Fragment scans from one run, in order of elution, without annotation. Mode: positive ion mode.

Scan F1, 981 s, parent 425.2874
strong (>30%): 425.287
medium (5-30%): 85.028
weak (<5%): 173.096

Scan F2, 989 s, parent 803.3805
strong (>30%): 184.074
medium (5-30%): 413.185

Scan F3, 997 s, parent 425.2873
strong (>30%): 425.286
medium (5-30%): 85.028
weak (<5%): 173.096

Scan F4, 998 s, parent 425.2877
strong (>30%): 425.286
medium (5-30%): 85.029
weak (<5%): 173.095

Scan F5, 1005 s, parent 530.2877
strong (>30%): 389.267 515.244
medium (5-30%): 103.039 500.220

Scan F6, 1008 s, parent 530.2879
strong (>30%): 389.269 515.244
medium (5-30%): 103.039 500.222

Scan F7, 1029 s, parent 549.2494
strong (>30%): 549.247
medium (5-30%): 448.225 477.265 503.242

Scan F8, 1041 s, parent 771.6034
strong (>30%): 184.073
medium (5-30%): 185.076 769.589
weak (<5%): 86.096 125.000

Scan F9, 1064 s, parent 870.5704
strong (>30%): 104.107 132.102 870.571
medium (5-30%): 184.073
weak (<5%): 533.254

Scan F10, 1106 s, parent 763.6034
strong (>30%): 184.072 393.296
medium (5-30%): 394.299

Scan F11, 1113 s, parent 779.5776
strong (>30%): 184.072
medium (5-30%): 196.072 409.270

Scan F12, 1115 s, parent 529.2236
strong (>30%): 529.222
medium (5-30%): 389.267 456.231
weak (<5%): 103.038

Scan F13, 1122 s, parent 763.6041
strong (>30%): 184.073 393.297

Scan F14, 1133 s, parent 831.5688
strong (>30%): 184.073 427.281

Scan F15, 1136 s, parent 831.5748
strong (>30%): 184.073 427.281

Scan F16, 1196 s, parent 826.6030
strong (>30%): 184.073 826.601
medium (5-30%): 104.107 824.647
weak (<5%): 823.639

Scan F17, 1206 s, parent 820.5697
strong (>30%): 104.107 184.073 820.571
medium (5-30%): 132.102 818.602
weak (<5%): 372.383

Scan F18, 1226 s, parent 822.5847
strong (>30%): 104.107 184.073 822.586
medium (5-30%): 132.102

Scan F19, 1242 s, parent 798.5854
strong (>30%): 184.073
medium (5-30%): 104.107 796.619 798.587
weak (<5%): 86.096

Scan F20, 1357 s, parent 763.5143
strong (>30%): 184.074
medium (5-30%): 101.071
weak (<5%): 86.097

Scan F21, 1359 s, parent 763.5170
strong (>30%): 184.074
medium (5-30%): 101.071
weak (<5%): 86.097

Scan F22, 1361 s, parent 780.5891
strong (>30%): 196.074
medium (5-30%): 98.096 118.086 780.589

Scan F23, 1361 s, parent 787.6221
strong (>30%): 184.074
medium (5-30%): 498.381
weak (<5%): 86.097

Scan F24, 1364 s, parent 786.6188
strong (>30%): 184.074
medium (5-30%): 498.380 784.586 786.622
weak (<5%): 86.096

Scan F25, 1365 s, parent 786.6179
strong (>30%): 184.074
medium (5-30%): 498.380 784.585 786.623
weak (<5%): 86.097

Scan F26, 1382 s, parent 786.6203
strong (>30%): 184.074
medium (5-30%): 236.152 784.587 786.624

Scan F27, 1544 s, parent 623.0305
strong (>30%): 331.954 393.971 413.979 455.988 540.008
medium (5-30%): 125.991 186.964 227.925 269.937 287.949 289.944 291.938 351.959 353.957 373.967 415.974

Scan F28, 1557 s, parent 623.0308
strong (>30%): 331.954 393.972 413.978 455.987 540.006
medium (5-30%): 125.992 186.963 206.970 248.982 269.937 287.949 289.944 291.940 351.961 373.963

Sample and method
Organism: Orbicella faveolata
Acquired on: impact II
Preparation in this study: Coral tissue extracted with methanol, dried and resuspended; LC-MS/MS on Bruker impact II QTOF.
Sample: material: coral tissue extract; setting: ECA; health: healthy (SCTLD absent); time: Fall; treatment: epoxy
Dataset: Orbicella faveolata Coral Study (NSU Summer and Fall samples)
